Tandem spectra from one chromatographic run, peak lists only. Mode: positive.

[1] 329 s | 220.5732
{"masses": [95.0479,105.0323,117.0015,150.9767,160.9921,163.0733,179.0018,197.0146,202.0137,215.0275], "heights": [109,1000,55,55,126,386,201,240,90,113]}

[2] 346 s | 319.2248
{"masses": [84.9607,85.1039,89.0610,105.0296,146.9970,151.0945,253.1596,257.2471,285.1733,319.2281], "heights": [50,158,189,52,72,137,63,53,65,1000]}

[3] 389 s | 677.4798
{"masses": [93.0668,119.0832,149.0582,213.1110,235.1308,337.1045,365.1393,545.3547,675.4464,677.4808], "heights": [15,20,22,17,15,55,138,17,28,1000]}

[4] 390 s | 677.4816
{"masses": [177.0158,209.1214,316.1790,337.1051,365.1399,366.1370,380.1776,489.3140,663.4578,677.4820], "heights": [18,29,17,52,112,27,21,19,17,1000]}

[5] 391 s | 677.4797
{"masses": [251.7876,337.1047,338.1113,339.1182,363.2393,365.1366,366.1372,664.0076,675.4000,677.4819], "heights": [27,95,32,28,30,294,33,25,30,1000]}

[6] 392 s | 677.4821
{"masses": [138.1380,181.1008,253.1765,335.2230,337.1020,338.1092,365.1359,366.1398,417.1283,677.4869], "heights": [39,42,47,46,216,84,307,80,41,1000]}

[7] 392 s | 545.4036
{"masses": [81.0693,135.1181,177.1147,233.0824,245.1405,245.2210,337.1050,338.1135,525.3811,545.4033], "heights": [38,28,27,43,43,36,39,28,34,1000]}

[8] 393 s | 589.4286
{"masses": [109.0986,117.0915,132.1012,148.0822,149.0622,165.0932,221.1699,297.2513,431.2889,589.4273], "heights": [22,21,19,27,19,19,26,19,18,1000]}

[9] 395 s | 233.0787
{"masses": [95.0090,102.0293,112.9871,125.9813,133.0176,140.9902,152.9835,155.9937,162.1246,211.0256], "heights": [1000,784,941,666,490,608,745,588,471,902]}

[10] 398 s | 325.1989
{"masses": [83.0864,131.0567,153.0952,209.1550,223.1763,261.8892,269.1539,285.0771,300.3648,325.2006], "heights": [33,39,39,36,54,33,35,34,57,1000]}

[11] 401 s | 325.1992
{"masses": [81.0713,133.1003,167.0628,179.1421,261.9041,269.1346,280.2138,291.2711,323.1797,325.1988], "heights": [37,40,38,52,46,42,40,63,43,1000]}

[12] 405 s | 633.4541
{"masses": [134.0989,166.0929,307.2588,336.2068,337.1007,359.2194,509.2639,615.4476,631.3715,633.4589], "heights": [34,31,44,32,34,34,32,40,49,1000]}

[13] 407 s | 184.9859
{"masses": [75.0230,114.9576,115.9637,117.9808,119.9720,125.9621,127.1070,132.9698,143.9569,161.9693], "heights": [182,227,813,1000,282,268,186,318,259,632]}

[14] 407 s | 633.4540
{"masses": [90.0615,123.0385,172.1082,202.1079,236.1535,337.1002,385.1900,395.7002,631.4262,633.4537], "heights": [95,117,97,117,91,145,93,103,147,1000]}

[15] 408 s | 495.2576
{"masses": [81.0685,133.0861,136.0722,171.1159,199.0307,283.1863,337.1097,439.1950,493.3189,495.2550], "heights": [172,116,88,99,101,164,94,111,92,1000]}

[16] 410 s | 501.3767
{"masses": [95.0868,105.0678,173.1441,227.1344,240.0940,277.1455,307.2698,312.2734,499.3817,501.3776], "heights": [46,34,46,78,35,34,72,59,34,1000]}

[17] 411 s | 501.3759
{"masses": [111.0472,123.0413,351.3044,412.4658,453.2190,481.3907,498.2777,498.3529,499.3641,501.3755], "heights": [50,53,48,47,48,49,63,60,127,1000]}

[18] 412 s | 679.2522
{"masses": [98.0578,107.0882,125.0976,153.0632,180.9946,337.1056,365.1386,366.1466,599.0572,677.4503], "heights": [103,155,142,99,106,759,1000,332,103,216]}

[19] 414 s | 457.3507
{"masses": [99.0851,149.0607,176.1400,188.9665,237.2222,367.2350,395.3514,455.3162,455.3481,457.3504], "heights": [212,180,184,180,177,161,212,235,173,1000]}

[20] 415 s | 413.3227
{"masses": [76.0264,150.1304,186.9871,195.0663,236.0614,271.2083,279.9244,312.1982,338.1740,413.3230], "heights": [82,139,82,78,108,80,94,85,169,1000]}

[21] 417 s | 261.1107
{"masses": [109.1025,117.9582,144.9796,189.0427,190.0835,192.8804,215.8903,238.9706,246.9055,261.1121], "heights": [79,59,55,61,51,61,228,59,59,1000]}

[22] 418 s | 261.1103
{"masses": [83.0849,98.9755,109.0952,157.9776,169.8773,190.0011,239.1616,251.8962,251.9575,261.1069], "heights": [95,63,61,69,121,59,99,61,69,1000]}

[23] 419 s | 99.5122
{"masses": [78.9980,83.9969,84.9481,84.9912,88.0035,88.1128,89.0014,96.0098,97.0088,98.0064], "heights": [396,170,96,98,504,52,376,101,1000,96]}

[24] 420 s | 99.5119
{"masses": [78.9990,87.0550,88.0062,96.0096,97.0089,97.0849,98.0075], "heights": [355,37,406,118,1000,76,71]}

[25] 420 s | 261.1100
{"masses": [131.0897,151.0861,193.9952,222.2329,238.0045,261.1126], "heights": [66,113,69,93,74,1000]}

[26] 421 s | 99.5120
{"masses": [76.9318,78.9986,84.9443,84.9984,88.0034,90.0040,93.0033,97.0095,98.0064], "heights": [106,158,49,70,326,49,46,1000,226]}

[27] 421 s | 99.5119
{"masses": [78.9976,83.9961,84.9945,88.0020,88.9993,92.9992,96.9826,97.0093,98.0070], "heights": [309,34,44,421,151,89,60,1000,546]}

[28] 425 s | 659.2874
{"masses": [107.0465,218.0130,238.0449,250.0410,267.1682,380.2450,409.2698,639.3083,656.4493,659.2872], "heights": [78,75,66,78,70,67,80,112,67,1000]}

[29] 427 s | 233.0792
{"masses": [119.0884,169.9432,179.1025,198.0686,207.1262,212.8904,233.0789], "heights": [124,209,124,93,194,128,1000]}

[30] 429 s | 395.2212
{"masses": [116.9777,126.9697,143.0016,158.9981,174.9894,203.0205,331.1768,349.1873,351.1927,367.1992], "heights": [337,283,337,263,745,281,394,1000,382,484]}

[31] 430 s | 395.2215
{"masses": [116.9734,152.9953,170.9950,174.9889,176.9853,189.0065,313.1687,331.1784,349.1912,367.1989], "heights": [333,282,311,581,354,430,470,628,823,1000]}

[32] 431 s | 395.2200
{"masses": [116.9814,131.0001,174.9906,184.9869,185.0148,189.0034,331.1795,349.1848,351.1827,367.1982], "heights": [443,354,479,354,469,544,551,830,377,1000]}

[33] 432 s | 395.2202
{"masses": [115.9643,131.0007,143.0025,143.0849,174.9910,184.9844,191.0147,349.1872,367.2009,369.1902], "heights": [178,226,188,171,447,245,161,589,1000,245]}

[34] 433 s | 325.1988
{"masses": [115.9631,121.1038,186.0985,203.0137,221.8722,237.2245,243.8850,261.8956,287.1701,325.2001], "heights": [74,66,54,52,51,66,60,150,58,1000]}

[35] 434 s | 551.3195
{"masses": [89.0590,223.0611,225.0406,237.1082,355.0680,366.2500,454.9811,510.4052,549.4144,551.3192], "heights": [59,80,70,91,126,66,65,56,72,1000]}

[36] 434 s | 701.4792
{"masses": [137.0930,227.0177,239.0882,277.1767,351.2849,402.2400,419.2307,697.4127,698.4363,701.4865], "heights": [33,29,31,30,31,35,35,46,50,1000]}

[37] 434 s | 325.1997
{"masses": [95.0157,122.0667,133.1003,220.8639,233.9054,241.8824,243.8871,261.8965,267.0264,325.1982], "heights": [77,82,70,64,91,65,204,167,72,1000]}

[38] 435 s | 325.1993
{"masses": [107.0860,137.0050,179.1016,189.9742,193.8806,194.8790,196.8855,220.9056,261.8850,325.2003], "heights": [96,164,135,102,193,108,111,94,190,1000]}

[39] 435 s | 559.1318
{"masses": [125.0603,225.0434,227.0406,261.1487,300.0592,321.1290,356.0688,357.0600,391.2219,559.1337], "heights": [45,68,55,79,72,49,50,46,46,1000]}

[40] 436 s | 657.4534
{"masses": [81.0280,252.0880,298.1686,324.0745,331.2133,349.2686,582.3035,654.3777,654.4409,657.4570], "heights": [45,53,50,44,54,46,68,81,47,1000]}

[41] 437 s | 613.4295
{"masses": [95.0508,238.1558,264.7654,301.1355,328.1990,399.3297,406.1120,562.2465,610.3631,613.4285], "heights": [42,44,42,51,41,42,40,49,84,1000]}

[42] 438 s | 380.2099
{"masses": [130.9996,140.9926,157.0151,185.0104,189.0043,199.0055,199.0253,339.1888,357.1943,359.1905], "heights": [791,429,500,489,586,459,731,702,1000,481]}

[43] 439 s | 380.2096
{"masses": [130.9985,140.9849,170.9912,174.9894,185.0116,199.0278,217.0408,339.1836,341.1740,357.1922], "heights": [427,768,363,820,402,512,451,863,390,1000]}

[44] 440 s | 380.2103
{"masses": [131.0007,153.0198,170.9950,185.0075,189.0068,199.0248,203.0205,339.1824,341.1781,357.1972], "heights": [589,541,516,502,1000,544,428,631,568,853]}

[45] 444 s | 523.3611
{"masses": [211.0920,245.1423,246.0728,259.1397,314.1720,372.9422,521.3021,521.3378,521.4019,523.3640], "heights": [64,44,54,54,57,46,112,80,75,1000]}

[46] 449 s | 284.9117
{"masses": [163.1475,186.8646,192.8688,230.8768,232.8717,233.9052,235.9159,238.8816,261.8963,281.9026], "heights": [186,194,304,203,207,388,219,283,1000,506]}

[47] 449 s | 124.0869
{"masses": [97.0641,103.1399,115.9641,116.9712,124.0892], "heights": [91,153,284,334,1000]}

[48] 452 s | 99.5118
{"masses": [78.9966,88.0033,89.0019,90.0669,97.0098,98.0052], "heights": [383,645,323,46,1000,446]}

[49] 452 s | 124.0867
{"masses": [81.0715,83.0582,105.0703,106.0740,115.9632,116.9706,124.0848], "heights": [102,97,85,80,173,338,1000]}

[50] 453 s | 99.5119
{"masses": [78.9971,88.0031,96.0098,96.9799,97.0091,98.0054], "heights": [65,526,62,41,1000,378]}

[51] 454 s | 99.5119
{"masses": [79.0000,79.9946,83.9977,88.0041,88.0578,89.0012,97.0093,98.0050], "heights": [36,45,101,483,51,37,1000,91]}

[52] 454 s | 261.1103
{"masses": [97.0708,133.9683,152.9902,168.9756,192.8366,208.8887,229.8907,231.0692,241.1426,261.1105], "heights": [68,71,83,73,71,110,71,68,75,1000]}

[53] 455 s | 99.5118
{"masses": [78.9988,88.0041,88.0935,89.0021,97.0090,98.0072], "heights": [136,616,34,271,1000,300]}

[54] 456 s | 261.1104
{"masses": [81.0698,171.1245,189.9899,215.8772,217.8835,238.0017,244.1746,249.1461,253.9115,261.1115], "heights": [93,91,71,87,102,55,80,84,93,1000]}

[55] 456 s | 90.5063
{"masses": [78.9993,80.9193,87.0064,88.0047,89.0007], "heights": [354,78,206,1000,148]}

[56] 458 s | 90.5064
{"masses": [88.0050,89.0034], "heights": [1000,490]}

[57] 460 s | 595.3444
{"masses": [109.0965,177.1676,191.1447,219.1544,257.7831,284.2064,326.1817,577.3718,593.3309,595.3500], "heights": [260,156,118,142,124,124,124,116,202,1000]}

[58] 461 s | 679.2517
{"masses": [110.1066,121.0669,155.1454,173.0263,337.1082,365.1376,366.1422,469.3373,491.3313,677.4306], "heights": [72,89,86,80,233,1000,212,73,73,126]}

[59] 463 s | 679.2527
{"masses": [169.9815,278.8362,337.1047,338.1086,348.7482,352.7546,365.1365,366.1353,643.2115,677.4511], "heights": [145,133,744,247,135,130,1000,205,157,217]}

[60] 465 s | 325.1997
{"masses": [116.9715,165.1268,192.8766,228.8914,230.8592,233.8992,251.9086,261.9004,263.8878,325.2002], "heights": [137,110,131,114,120,146,122,243,112,1000]}

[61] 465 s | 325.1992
{"masses": [97.1033,116.9734,136.9998,210.8813,215.8867,233.9029,261.8987,279.9050,281.9015,294.8931], "heights": [199,280,186,362,289,289,1000,638,353,195]}

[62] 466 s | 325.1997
{"masses": [115.9627,215.8929,243.8906,261.8952,262.8870,263.8844,279.9071,281.9050,296.1762,325.1991], "heights": [194,182,210,552,123,148,248,123,120,1000]}

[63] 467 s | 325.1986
{"masses": [111.0037,137.0592,210.8871,228.8955,243.8887,261.8952,262.8929,279.9074,281.9024,325.2014], "heights": [148,228,331,260,241,318,232,151,167,1000]}

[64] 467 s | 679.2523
{"masses": [99.0798,115.0755,117.0899,137.1122,175.1333,337.1056,338.1210,365.1386,367.1447,665.4481], "heights": [119,117,284,255,264,372,221,1000,169,117]}

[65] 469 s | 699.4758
{"masses": [184.0769,244.1721,246.1590,305.8360,337.1042,359.1648,401.2048,622.4269,697.4151,699.4755], "heights": [98,63,60,59,74,57,57,77,317,1000]}

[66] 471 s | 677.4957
{"masses": [87.0440,99.0804,108.0854,117.0931,137.1059,175.1333,204.1534,337.1136,365.1344,366.1371], "heights": [409,421,862,606,685,547,327,512,1000,303]}

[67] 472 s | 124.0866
{"masses": [101.9477,115.9682,116.9724,120.9753,124.0884], "heights": [95,281,106,69,1000]}

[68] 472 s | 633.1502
{"masses": [225.0449,227.0445,356.0678,357.0699,371.1112,372.0943,373.1003,573.6122,631.4215,633.1521], "heights": [91,80,231,171,89,79,151,80,94,1000]}

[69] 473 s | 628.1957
{"masses": [207.0304,223.0646,225.0458,285.0048,299.0638,355.0691,359.0271,371.1028,372.1007,373.0985], "heights": [261,304,599,315,570,862,353,1000,220,276]}

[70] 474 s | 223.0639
{"masses": [129.0889,129.9353,131.0542,155.9767,189.0197,191.0038,207.0300,208.0307,209.0130,223.0659], "heights": [448,406,427,438,500,917,1000,948,604,479]}

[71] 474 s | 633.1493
{"masses": [223.0663,225.0506,355.0779,357.0736,372.1081,373.1077,374.1170,631.4105,631.4558,633.1489], "heights": [47,43,42,60,56,49,44,43,42,1000]}

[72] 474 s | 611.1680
{"masses": [223.0669,225.0432,267.0008,285.0077,299.0668,355.0684,356.0698,371.1068,429.0843,609.3669], "heights": [630,682,764,484,302,1000,471,525,458,561]}

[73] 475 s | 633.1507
{"masses": [209.0291,223.0635,225.0524,269.0009,299.0596,355.0695,357.0686,631.4219,631.5419,633.1472], "heights": [83,139,107,84,91,142,111,157,94,1000]}

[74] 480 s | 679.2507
{"masses": [149.1349,229.1640,267.0004,337.1037,338.1037,364.1511,365.1357,366.1421,367.1481,375.7029], "heights": [90,72,90,412,111,72,1000,240,160,75]}

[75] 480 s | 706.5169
{"masses": [101.0980,108.0841,117.0891,137.1059,157.1241,166.1266,175.1327,233.1737,365.1379,703.4572], "heights": [413,550,1000,642,306,517,765,596,560,385]}

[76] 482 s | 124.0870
{"masses": [83.0586,115.9640,116.9763,124.0882], "heights": [88,56,81,1000]}

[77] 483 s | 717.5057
{"masses": [81.0306,99.0784,117.0902,157.1037,175.1340,186.1220,389.2542,447.2954,505.3371,563.3780], "heights": [597,538,852,1000,594,633,694,561,985,847]}

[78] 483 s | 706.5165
{"masses": [87.0425,108.0849,115.0750,117.0898,137.1055,166.1267,175.1333,204.1557,233.1763,365.1360], "heights": [477,1000,357,738,545,645,880,251,460,304]}

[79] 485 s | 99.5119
{"masses": [88.0031,89.0017,97.0089,98.0073], "heights": [319,38,1000,187]}

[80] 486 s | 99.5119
{"masses": [78.9981,79.9946,84.9413,88.0033,89.0009,97.0075,98.0070], "heights": [183,126,93,1000,169,983,440]}

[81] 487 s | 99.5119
{"masses": [78.9997,88.0051,89.0009,89.9988,97.0086,98.0084], "heights": [99,440,213,102,1000,192]}

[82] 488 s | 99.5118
{"masses": [76.9320,78.9999,79.9966,83.9946,88.0039,89.0031,97.0092,98.0074], "heights": [42,159,61,77,357,96,1000,184]}

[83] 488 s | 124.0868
{"masses": [79.0534,81.0695,115.9632,116.9737,119.9589,121.9544,124.0883], "heights": [116,79,44,140,40,70,1000]}

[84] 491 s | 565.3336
{"masses": [95.0838,124.0890,282.2811,299.3030,309.3251,310.3080,311.3238,327.3416,337.1108,565.3312], "heights": [90,96,927,218,134,421,105,260,96,1000]}

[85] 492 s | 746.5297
{"masses": [81.0303,99.0806,115.0774,117.0908,175.1337,389.2535,447.2929,505.3336,621.4188,744.8411], "heights": [750,488,366,719,334,567,621,484,550,1000]}

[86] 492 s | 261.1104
{"masses": [75.9473,117.9586,128.9635,142.9819,175.9939,210.8934,234.9005,238.8840,251.9153,261.1081], "heights": [108,117,108,108,127,158,114,120,184,1000]}

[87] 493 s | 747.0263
{"masses": [117.0905,157.1020,175.1328,186.1239,389.2558,505.3328,563.3812,679.4562,744.8442,745.1777], "heights": [938,630,843,613,619,468,1000,400,903,857]}

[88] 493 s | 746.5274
{"masses": [81.0306,117.0901,157.1053,186.1245,233.1742,389.2492,447.2939,505.3320,563.3759,744.8412], "heights": [716,1000,833,741,694,543,690,673,707,856]}

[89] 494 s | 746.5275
{"masses": [81.0302,99.0798,117.0907,157.1042,157.1219,175.1348,186.1239,447.2934,505.3395,744.8434], "heights": [705,681,1000,595,575,669,900,994,660,697]}

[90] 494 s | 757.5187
{"masses": [99.0810,137.1061,175.1337,186.1298,415.1993,447.2946,505.3345,619.4018,679.4578,757.5220], "heights": [16,15,26,32,16,36,24,16,16,1000]}

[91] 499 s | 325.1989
{"masses": [116.9703,133.9734,228.8922,230.8728,243.8822,261.8980,262.8885,263.8935,279.9129,325.2004], "heights": [319,278,439,293,337,1000,417,483,469,875]}

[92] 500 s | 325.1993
{"masses": [93.0320,116.9688,139.9877,210.8855,243.8851,261.8937,265.2537,279.9106,323.1512,325.1973], "heights": [127,213,167,206,337,1000,108,127,136,964]}

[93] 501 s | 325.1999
{"masses": [115.9640,139.9888,220.8648,243.8832,244.8831,261.8950,263.8974,279.9032,295.1964,325.1995], "heights": [187,179,174,413,242,744,215,380,179,1000]}

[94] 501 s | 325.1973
{"masses": [116.9711,118.9653,193.1714,202.8729,217.8827,233.8987,259.8997,261.8962,323.3130,325.1995], "heights": [305,240,175,244,171,276,349,734,182,1000]}

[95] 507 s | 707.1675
{"masses": [225.0412,266.9993,283.0511,328.1902,357.0703,365.1400,371.1002,372.1082,373.1017,707.1725], "heights": [82,74,66,61,115,87,75,88,67,1000]}

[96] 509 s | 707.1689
{"masses": [190.8999,239.2486,300.0624,360.0223,365.1339,366.1374,371.0980,374.1086,431.0869,707.1719], "heights": [106,109,115,130,352,126,100,111,106,1000]}

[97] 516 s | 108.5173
{"masses": [87.0042,88.0041,97.0082,97.1060,98.0072,101.0110,106.0142], "heights": [422,928,832,145,603,530,1000]}

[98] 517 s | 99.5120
{"masses": [79.9963,87.9625,88.0035,88.9982,97.0090,98.0071], "heights": [158,99,457,152,1000,233]}

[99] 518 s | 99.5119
{"masses": [78.9989,82.8685,83.9966,88.0035,88.9997,97.0093,98.0050], "heights": [435,75,88,432,104,1000,299]}

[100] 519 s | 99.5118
{"masses": [78.9984,79.9952,83.9380,84.9927,88.0044,89.0013,97.0086,98.0063], "heights": [209,138,49,56,631,122,1000,197]}

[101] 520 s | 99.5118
{"masses": [76.9324,78.9994,88.0028,89.0023,97.0093,97.1172,98.0068], "heights": [38,118,257,102,1000,65,243]}

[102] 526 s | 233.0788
{"masses": [90.9770,105.0377,163.0075,173.0894,188.0916,190.0621,190.9021,206.1265,216.1321,233.0803], "heights": [158,163,220,244,153,144,182,220,124,1000]}

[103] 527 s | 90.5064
{"masses": [75.6150,83.9950,84.9420,88.0041], "heights": [102,102,98,1000]}

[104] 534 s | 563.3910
{"masses": [81.0301,117.0904,157.1031,175.1309,186.1227,282.2758,310.3063,351.2308,389.2490,447.2968], "heights": [970,845,1000,653,559,725,547,770,985,555]}

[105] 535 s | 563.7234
{"masses": [81.0315,157.0979,186.1265,282.2783,313.1957,380.2453,389.2532,438.2931,447.2926,496.3265], "heights": [812,287,1000,412,265,279,548,515,408,265]}

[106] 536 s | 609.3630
{"masses": [81.0300,167.1052,183.1021,190.8879,228.2028,233.1754,264.2363,269.0944,324.2928,609.3605], "heights": [63,63,49,55,50,55,61,52,55,1000]}

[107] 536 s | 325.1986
{"masses": [116.9697,151.0721,153.0646,194.8705,202.8720,228.0982,241.8978,243.8806,261.8937,325.1982], "heights": [219,191,195,390,402,195,191,508,1000,679]}

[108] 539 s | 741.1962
{"masses": [87.0434,99.0798,108.0849,117.0906,175.1324,233.1782,299.0627,355.0701,359.0310,415.0391], "heights": [235,276,228,732,420,228,1000,278,228,312]}

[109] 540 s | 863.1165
{"masses": [99.0821,101.0958,117.0903,186.1252,233.1759,447.2906,505.3383,563.3752,621.4208,679.4575], "heights": [1000,375,355,822,509,489,347,342,691,742]}

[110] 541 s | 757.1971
{"masses": [81.0310,99.0776,389.2540,409.2699,447.2978,467.3083,496.3294,525.3484,525.8536,554.3705], "heights": [710,706,691,519,588,580,1000,592,725,595]}

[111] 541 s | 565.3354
{"masses": [99.0740,108.0844,117.0902,139.1102,300.3169,309.3270,310.3087,351.2286,505.3348,565.3394], "heights": [54,116,152,59,60,129,114,58,61,1000]}

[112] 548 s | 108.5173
{"masses": [77.9971,88.0035,97.0088], "heights": [413,1000,562]}

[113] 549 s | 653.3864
{"masses": [97.0642,183.1053,227.0932,264.2686,271.1545,337.1055,338.1053,458.6737,651.5623,653.3922], "heights": [73,54,62,112,57,825,229,54,56,1000]}

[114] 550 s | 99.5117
{"masses": [80.9745,83.0482,88.0038,89.0000,92.9482,97.0082,98.0065], "heights": [196,204,663,384,129,1000,337]}

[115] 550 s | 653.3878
{"masses": [123.1150,195.1009,211.0990,264.2696,265.2784,337.1034,338.1102,385.2396,650.4353,653.3854], "heights": [55,54,47,65,49,667,83,40,46,1000]}

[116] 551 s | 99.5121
{"masses": [88.0045,92.9481,93.0023,96.9852,97.0086,98.0007], "heights": [442,134,151,38,1000,78]}

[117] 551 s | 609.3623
{"masses": [137.0619,247.2413,290.1573,291.1581,293.0443,293.1747,438.9967,606.4119,607.4711,609.3613], "heights": [43,59,40,32,34,38,38,34,51,1000]}

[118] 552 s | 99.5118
{"masses": [76.9322,78.9990,88.0033,89.0014,97.0102,97.1122,98.0070], "heights": [236,156,889,146,1000,51,487]}

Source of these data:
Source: Homo sapiens
MS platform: maXis
Treatment: antibiotic use within <1 week
Material: stool
Clinical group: vaginal birth
Extract: 90% EtOH
Project: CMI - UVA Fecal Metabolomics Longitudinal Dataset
